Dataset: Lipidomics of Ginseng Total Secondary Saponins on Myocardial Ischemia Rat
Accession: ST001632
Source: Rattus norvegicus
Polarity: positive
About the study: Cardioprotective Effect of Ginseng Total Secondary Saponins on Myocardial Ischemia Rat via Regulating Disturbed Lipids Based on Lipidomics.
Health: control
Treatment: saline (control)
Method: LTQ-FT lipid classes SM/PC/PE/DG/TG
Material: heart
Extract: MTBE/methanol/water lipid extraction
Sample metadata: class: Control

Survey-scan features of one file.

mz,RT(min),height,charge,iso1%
814.577,11.77,1.0e5,1,42
701.493,11.77,9.1e4,1,45
754.538,11.77,8.7e4,-,-
599.503,11.77,3.4e4,-,-
402.276,11.77,3.4e4,-,-
891.514,11.77,3.2e4,-,-
927.661,11.77,2.8e4,-,-
836.580,11.77,2.2e4,-,-
701.559,11.79,6.9e5,1,41
778.538,11.79,2.5e5,1,46
826.535,11.79,1.5e5,1,58
798.564,11.79,5.7e4,-,-
780.553,11.80,3.8e5,1,55
802.536,11.80,4.6e4,-,-
723.540,11.80,4.5e4,-,-
678.507,11.82,2.7e4,-,-
719.514,11.85,5.6e4,-,-
854.568,11.86,6.0e5,1,57
884.541,11.89,3.0e4,1,63
867.515,11.89,2.0e4,-,-
754.537,11.91,8.3e4,1,47
830.568,11.93,1.2e6,1,53
852.550,11.93,5.0e4,1,56
415.284,11.93,3.6e4,2,45
730.537,11.96,6.0e4,-,-
762.506,11.96,1.9e4,-,-
792.553,11.97,2.5e4,-,-
788.542,12.00,8.8e4,1,38
780.553,12.02,6.3e5,1,40
788.521,12.02,5.4e5,1,51
809.622,12.02,1.2e4,-,-
756.553,12.03,1.6e5,1,50
832.585,12.05,1.1e5,-,-
806.567,12.06,3.7e6,1,47
403.284,12.06,1.1e5,2,43
828.550,12.08,6.7e4,-,-
403.290,12.08,1.6e4,-,-
782.568,12.11,1.7e6,1,51
768.553,12.12,8.0e4,-,-
806.742,12.14,1.2e4,-,-
806.568,12.17,2.7e6,1,49
807.540,12.17,3.5e4,-,-
403.786,12.17,3.1e4,-,-
703.574,12.20,9.2e5,1,41
806.518,12.20,2.9e4,-,-
806.636,12.20,1.0e4,-,-
740.522,12.23,2.2e5,1,39
706.537,12.23,1.2e5,1,42
764.542,12.23,7.0e4,-,-
832.584,12.24,4.5e5,1,50
729.589,12.24,1.0e5,-,-
764.522,12.26,3.6e5,1,49
732.553,12.26,9.9e4,1,56
782.568,12.30,3.9e6,1,47
904.591,12.33,7.4e4,-,-
790.538,12.35,8.4e4,-,-
758.524,12.35,2.5e4,-,-
783.621,12.36,2.4e4,-,-
758.568,12.38,1.8e6,1,46
808.584,12.38,5.6e5,1,51
784.584,12.42,1.3e6,1,48
740.522,12.42,1.0e5,1,56
796.584,12.48,4.6e5,1,49
766.558,12.48,3.4e5,1,46
716.522,12.48,2.0e5,1,34
766.537,12.48,1.0e5,1,49
746.569,12.48,5.2e4,-,-
768.590,12.50,5.9e4,-,-
577.519,12.50,4.2e4,-,-
834.599,12.52,2.0e6,1,55
742.538,12.52,1.3e5,1,59
417.802,12.53,2.3e4,-,-
772.584,12.55,1.9e5,1,65
734.568,12.58,1.5e6,1,39
731.605,12.58,3.1e5,1,52
760.584,12.62,1.3e6,1,44
836.616,12.62,1.7e5,1,55
405.300,12.65,1.2e5,-,-
810.568,12.65,9.4e4,1,47
810.599,12.68,4.2e6,1,48
792.553,12.68,5.1e5,1,51
810.503,12.71,2.4e4,-,-
786.599,12.74,4.0e6,1,49
634.540,12.78,6.7e5,1,41
836.616,12.78,1.3e5,1,62
812.616,12.80,5.5e5,1,52
768.553,12.81,7.4e5,1,44
824.616,12.83,3.2e5,1,59
718.537,12.84,1.3e6,1,39
774.600,12.84,1.2e5,1,38
720.589,12.84,5.8e4,1,55
744.553,12.88,5.2e5,1,48
838.631,12.88,3.7e5,1,55
746.606,12.88,9.7e4,-,-
800.615,12.89,2.7e5,1,54
794.569,12.89,1.1e5,-,-
771.636,12.89,5.8e4,-,-
790.556,12.89,2.5e4,-,-
782.569,12.91,6.9e4,-,-
762.600,12.94,6.3e5,1,47
